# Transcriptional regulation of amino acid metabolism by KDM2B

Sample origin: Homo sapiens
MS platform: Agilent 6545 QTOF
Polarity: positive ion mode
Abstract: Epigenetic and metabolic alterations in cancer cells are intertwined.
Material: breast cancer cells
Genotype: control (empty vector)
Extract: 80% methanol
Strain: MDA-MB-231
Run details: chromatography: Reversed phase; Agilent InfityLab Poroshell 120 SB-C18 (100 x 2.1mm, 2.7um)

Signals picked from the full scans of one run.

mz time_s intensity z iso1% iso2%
1094.947 334 2.2e5 - - -
875.554 334 1.8e5 - - -
160.043 336 7.9e5 - - -
377.185 337 7.6e5 1 16 -
261.144 338 1.5e6 - - -
393.180 339 7.2e5 1 18 -
178.963 339 6.5e5 - - -
131.961 341 1.8e5 - - -
279.136 341 8.4e5 1 16 -
166.985 341 7.4e5 - - -
191.971 341 6.5e5 - - -
194.007 341 4.5e5 - - -
161.981 341 4.0e5 - - -
294.919 341 3.8e5 - - -
177.980 341 3.7e5 - - -
168.980 341 2.9e5 - - -
308.898 341 2.5e5 - - -
149.997 341 2.3e5 - - -
293.152 341 2.2e5 - - -
181.028 341 2.2e5 - - -
160.990 341 2.0e5 - - -
205.987 342 1.0e6 - - -
120.979 342 2.5e5 - - -
168.007 342 2.3e5 - - -
264.093 344 5.6e5 2 25 -
527.180 344 9.4e5 1 26 4
247.074 347 1.1e6 - - -
269.095 347 4.0e5 - - -
159.969 347 2.6e5 - - -
309.906 348 2.7e5 - - -
179.063 349 6.4e5 - - -
190.107 349 2.5e5 - - -
130.963 349 1.9e5 - - -
159.112 350 1.3e6 - - -
232.180 350 2.8e5 - - -
160.133 351 6.5e5 - - -
129.091 351 6.4e5 - - -
421.255 351 2.5e5 1 27 -
216.195 351 2.4e5 - - -
147.101 351 2.1e5 - - -
120.081 351 6.5e5 - - -
264.143 351 1.8e5 - - -
302.159 353 2.1e5 1 14 -
167.118 355 2.7e5 - - -
264.093 355 1.1e6 2 24 -
116.071 355 8.7e5 - - -
419.197 355 4.0e5 2 45 -
130.987 355 2.1e5 - - -
181.038 355 2.0e5 - - -
246.169 356 6.8e5 - - -
185.973 356 4.3e5 - - -
238.074 356 3.3e5 - - -
252.089 356 2.8e5 - - -
180.065 359 1.5e6 - - -
225.123 359 2.6e5 - - -
601.335 360 3.1e5 1 40 10
247.074 361 4.7e5 - - -
292.174 361 2.0e5 - - -
217.096 362 3.2e5 - - -
457.252 362 3.0e5 2 54 -
264.143 362 2.1e5 - - -
103.087 363 3.4e5 - - -
644.336 365 2.3e5 1 39 -
248.033 365 1.8e5 - - -
470.615 366 1.7e5 3 77 -
354.175 367 2.2e5 1 16 -
172.006 369 2.8e5 - - -
254.102 369 6.6e5 1 14 -
424.170 370 3.4e5 1 20 -
91.039 371 2.3e5 - - -
219.031 371 2.2e5 - - -
533.779 372 4.8e5 2 58 -
338.170 372 3.0e5 1 18 -
221.577 373 2.3e5 - - -
181.028 374 2.0e5 - - -
131.154 374 2.0e5 - - -
328.159 374 1.9e5 - - -
314.180 374 4.1e5 1 11 -
283.175 375 4.4e5 - - -
304.175 376 3.7e5 - - -
329.149 376 2.6e5 1 31 -
230.138 376 2.0e5 - - -
653.306 377 1.3e6 2 60 -
358.196 378 2.1e5 1 17 -
236.665 380 1.7e5 - - -
304.191 381 1.4e6 - - -
259.133 381 8.9e5 - - -
104.071 381 6.2e5 - - -
256.114 381 5.4e5 - - -
202.107 381 5.2e5 - - -
334.058 381 5.0e5 1 12 -
786.164 381 4.5e5 1 32 -
216.122 381 4.5e5 - - -
321.201 381 3.0e5 - - -
333.049 381 2.7e5 - - -
130.963 381 1.8e5 - - -
349.194 381 3.5e5 1 21 -
520.238 381 2.1e5 2 42 -
348.198 381 2.0e5 - - -
263.142 382 2.5e5 - - -
293.152 382 1.9e5 - - -
261.126 383 3.8e5 - - -
481.206 383 2.0e5 1 35 -
130.987 384 1.9e5 - - -
409.208 386 1.0e6 1 21 3
133.101 388 1.0e6 - - -
341.116 388 3.5e5 1 17 -
136.061 389 2.5e5 - - -
130.963 389 1.8e5 - - -
701.333 390 4.5e5 2 61 -
364.702 392 7.9e5 2 44 -
252.123 392 2.6e5 - - -
332.206 393 4.6e5 - - -
260.148 393 2.6e5 - - -
378.131 393 1.9e5 - - -
304.175 395 5.1e5 - - -
235.180 395 4.5e5 1 18 -
190.053 395 4.0e5 - - -
270.190 395 2.3e5 - - -
133.079 396 1.4e6 - - -
311.126 396 3.7e5 1 14 -
125.039 396 2.2e5 - - -
251.665 397 1.2e6 2 22 -
502.322 397 4.2e5 1 29 -
392.180 398 6.0e5 1 24 -
91.055 398 3.1e5 1 10 -
169.085 399 8.5e5 - - -
313.121 399 2.4e5 - - -
149.117 400 3.3e5 - - -
130.987 400 1.9e5 - - -
364.185 400 1.7e5 - - -
190.107 401 1.3e6 - - -
287.080 401 8.6e5 - - -
632.797 401 6.5e5 2 66 -
144.102 401 3.0e5 - - -
151.111 401 1.8e5 - - -
332.137 402 3.7e5 - - -
442.592 402 1.3e6 3 69 -
663.386 402 4.6e5 2 64 -
276.144 402 2.7e5 - - -
415.228 402 2.2e5 1 15 -
703.714 402 2.2e5 3 125 -
186.112 402 2.1e5 - - -
109.065 403 2.7e5 - - -
528.287 403 2.5e5 - - -
528.037 403 1.8e5 2 82 -
301.187 404 6.6e5 2 35 -
319.193 404 2.8e5 - - -
194.117 404 5.0e5 - - -
111.081 405 3.5e5 - - -
153.091 406 3.2e5 - - -
320.206 406 2.5e5 - - -
220.117 407 7.0e5 1 11 -
216.159 407 2.5e5 - - -
311.126 408 3.9e5 1 14 -
136.021 408 2.2e5 - - -
304.175 409 4.8e5 1 19 -
332.206 409 3.7e5 - - -
682.329 409 2.9e5 2 71 -
307.131 409 1.9e5 1 22 -
290.159 410 1.1e6 1 17 -
245.185 411 1.5e6 - - -
457.111 411 5.7e5 1 19 -
358.206 411 4.7e5 1 12 24
327.200 411 3.4e5 1 13 -
372.259 411 1.8e5 1 23 -
194.007 413 3.9e5 - - -
194.175 414 1.3e6 1 11 4
166.143 415 1.1e6 - - -
95.086 415 5.6e5 - - -
131.106 415 3.9e5 - - -
276.180 415 3.3e5 - - -
248.148 415 3.2e5 - - -
243.133 416 3.4e5 - - -
333.165 416 1.9e5 - - -
262.164 417 5.3e5 1 15 -
180.080 417 3.0e5 - - -
202.086 418 3.7e5 - - -
194.117 418 4.7e5 - - -
130.987 418 2.0e5 - - -
232.154 419 3.4e5 - - -
450.760 421 3.6e5 2 48 -
381.205 421 1.9e5 2 35 -
192.101 424 3.6e5 - - -
130.963 424 1.8e5 - - -
166.143 425 4.9e5 - - -
350.083 425 3.2e5 1 15 8
639.932 425 2.0e5 - - -
353.680 425 2.3e5 2 36 -
640.133 425 2.0e5 - - -
799.664 425 2.0e5 2 63 -
387.260 425 1.8e5 - - -
306.190 428 5.8e5 - - -
766.854 428 5.0e5 2 66 -
307.132 428 4.5e5 1 15 -
345.110 428 3.7e5 - - -
240.086 428 1.8e5 - - -
302.207 429 5.7e5 - - -
278.159 429 3.1e5 - - -
127.111 429 3.0e5 - - -
145.122 429 2.5e5 - - -
138.091 429 1.9e5 - - -
366.165 431 3.1e5 1 21 -
136.076 431 3.0e5 - - -
301.187 432 9.7e5 2 27 -
364.188 432 2.4e5 - - -
380.184 432 1.9e5 - - -
457.265 432 3.0e5 1 25 -
459.254 432 2.7e5 1 20 -
210.134 432 2.3e5 - - -
200.200 432 2.3e5 - - -
165.091 433 2.3e5 - - -
254.102 434 3.3e5 - - -
127.075 435 2.4e5 - - -
243.133 435 6.4e5 - - -
257.113 436 6.2e5 - - -
643.693 437 1.8e5 3 87 -
136.021 438 2.4e5 - - -
587.235 439 2.9e5 1 36 -
341.116 439 1.9e5 - - -
307.132 440 3.9e5 1 19 -
668.342 440 1.7e5 2 45 -
294.191 441 6.1e5 - - -
371.227 442 4.0e5 1 16 -
402.233 442 3.5e5 1 16 -
416.284 442 2.0e5 1 20 -
279.169 444 4.7e5 1 23 -
455.736 445 2.4e5 2 40 -
232.154 445 2.4e5 - - -
376.233 446 6.3e5 - - -
348.201 446 5.1e5 - - -
568.345 446 3.0e5 2 68 -
194.117 446 4.5e5 - - -
377.145 446 2.1e5 - - -
314.710 447 2.2e5 - - -
316.175 448 1.9e5 - - -
272.149 449 3.1e5 1 19 -
300.180 449 2.4e5 - - -
136.062 449 2.2e5 - - -
84.960 449 2.2e5 - - -
130.987 449 1.9e5 - - -
685.711 449 4.5e5 3 103 -
478.270 449 3.4e5 2 49 -
166.143 449 2.6e5 - - -
319.183 449 1.9e5 3 66 -
149.117 450 1.1e6 - - -
227.127 451 4.1e5 - - -
191.971 451 1.8e5 - - -
341.115 452 2.4e5 - - -
244.154 452 2.1e5 - - -
719.883 453 2.1e5 2 95 -
288.180 457 4.7e5 - - -
353.116 457 3.1e5 - - -
924.676 457 2.0e5 - - -
679.066 458 4.7e5 - - -
279.170 458 4.5e5 1 21 -
320.169 458 1.8e5 - - -
950.491 458 1.4e6 1 5 -
950.291 458 1.3e6 - - -
792.076 458 9.4e5 1 8 -
950.688 458 9.3e5 - - -
792.409 458 6.4e5 - - -
679.209 458 6.1e5 - - -
950.889 458 5.6e5 - - -
1187.606 458 4.5e5 2 75 -
679.352 458 4.1e5 - - -
791.742 458 3.8e5 - - -
594.308 458 3.6e5 - - -
204.123 458 3.0e5 - - -
594.432 458 2.7e5 - - -
594.184 458 2.6e5 - - -
503.281 458 2.5e5 1 25 -
192.008 458 1.8e5 - - -
791.907 459 8.0e5 3 105 -
678.923 459 5.4e5 1 10 -
1187.359 459 3.9e5 2 86 -
782.865 459 3.4e5 2 73 -
950.090 460 1.2e6 1 31 -
949.888 460 4.8e5 - - -
678.780 460 2.5e5 - - -
594.560 460 2.5e5 - - -
316.211 460 2.3e5 - - -
1188.362 460 1.7e5 - - -
211.096 461 9.3e5 - - -
260.185 461 8.8e5 1 11 -
792.577 461 5.0e5 - - -
127.112 461 2.6e5 - - -
256.154 461 2.5e5 - - -
103.131 461 2.5e5 - - -
136.021 461 2.0e5 - - -
246.133 461 1.9e5 - - -
341.115 462 3.2e5 - - -
257.185 463 1.8e5 - - -
483.226 463 8.8e5 1 23 -
679.494 463 2.6e5 - - -
953.690 464 7.3e5 - - -
276.180 464 3.1e5 - - -
681.497 464 2.8e5 - - -
232.180 464 2.4e5 - - -
953.292 465 1.5e6 - - -
953.493 465 9.5e5 - - -
956.292 465 4.8e5 - - -
956.490 465 4.4e5 - - -
956.090 465 3.6e5 - - -
595.934 465 2.4e5 - - -
796.909 465 2.4e5 3 113 -
683.354 465 2.4e5 - - -
681.639 465 2.2e5 - - -
956.892 465 2.0e5 - - -
683.496 465 1.8e5 - - -
794.577 465 9.5e5 - - -
681.211 465 5.8e5 - - -
794.911 465 4.7e5 - - -
797.078 465 3.5e5 3 72 -
956.693 465 3.0e5 - - -
683.210 465 1.8e5 - - -
596.061 466 2.9e5 2 47 -
596.310 466 2.4e5 - - -
795.243 466 1.9e5 - - -
595.809 466 1.8e5 - - -
953.090 467 1.3e6 - - -
681.068 467 6.3e5 - - -
581.569 467 1.9e5 2 80 -
185.117 467 1.7e5 - - -
952.890 468 1.0e6 1 42 -
794.243 468 8.9e5 2 93 -
794.411 468 8.7e5 3 94 -
394.196 468 6.9e5 1 20 -
680.924 468 5.7e5 - - -
952.692 468 4.1e5 - - -
596.185 468 3.4e5 - - -
794.077 468 3.4e5 - - -
435.029 468 3.4e5 1 26 -
680.781 468 3.4e5 1 53 -
1191.115 468 3.3e5 2 75 -
581.821 468 2.9e5 - - -
1190.862 468 2.8e5 2 92 -
817.250 468 2.8e5 - - -
177.138 468 2.7e5 - - -
775.091 468 2.5e5 3 86 -
980.696 468 2.4e5 - - -
700.644 468 2.1e5 - - -
980.500 468 1.8e5 - - -
565.923 468 1.5e6 - - -
904.671 468 1.4e6 - - -
1130.839 468 1.3e6 1 15 -
1184.856 468 1.3e6 1 23 -
754.227 468 1.3e6 - - -
565.799 468 1.2e6 2 46 -
1184.611 468 1.1e6 2 113 -
646.911 468 1.0e6 - - -
1130.586 468 8.6e5 2 127 -
566.175 468 8.4e5 - - -
1131.343 468 8.0e5 - - -
1185.357 468 7.9e5 - - -
754.563 468 7.2e5 - - -
647.055 468 6.8e5 - - -
905.473 468 6.3e5 - - -
646.339 468 6.1e5 1 33 -
904.471 468 6.1e5 - - -
584.932 468 5.9e5 3 85 -
681.354 468 4.2e5 - - -
1130.336 468 3.4e5 - - -
876.894 468 3.3e5 2 79 -
567.924 468 3.2e5 - - -
647.199 468 2.8e5 - - -
503.155 468 2.2e5 - - -
568.173 468 2.0e5 - - -
980.298 468 1.8e5 - - -
790.577 469 1.5e6 - - -
677.780 469 1.3e6 - - -
566.048 469 1.3e6 - - -
592.807 469 1.2e6 2 50 -
754.060 469 1.2e6 3 98 -
948.688 469 1.1e6 - - -
593.183 469 1.1e6 - - -
905.271 469 9.1e5 - - -
947.685 469 8.4e5 - - -
677.922 469 8.1e5 - - -
789.908 469 8.0e5 1 81 -
677.206 469 6.9e5 - - -
565.673 469 5.7e5 - - -
592.683 469 5.3e5 1 19 -
1184.358 469 4.2e5 - - -
678.066 469 4.2e5 - - -
753.894 469 4.1e5 - - -
908.272 469 3.9e5 - - -
954.088 469 3.8e5 - - -
566.425 469 3.2e5 - - -
97.065 469 2.8e5 - - -
951.889 469 2.6e5 - - -
1135.089 469 2.4e5 - - -
1134.836 469 2.3e5 - - -
908.471 469 2.3e5 - - -
503.267 469 1.9e5 - - -
959.070 469 1.9e5 - - -
595.308 469 1.9e5 - - -
958.869 469 1.8e5 - - -
527.053 469 1.8e5 3 98 -
277.118 470 3.8e5 - - -
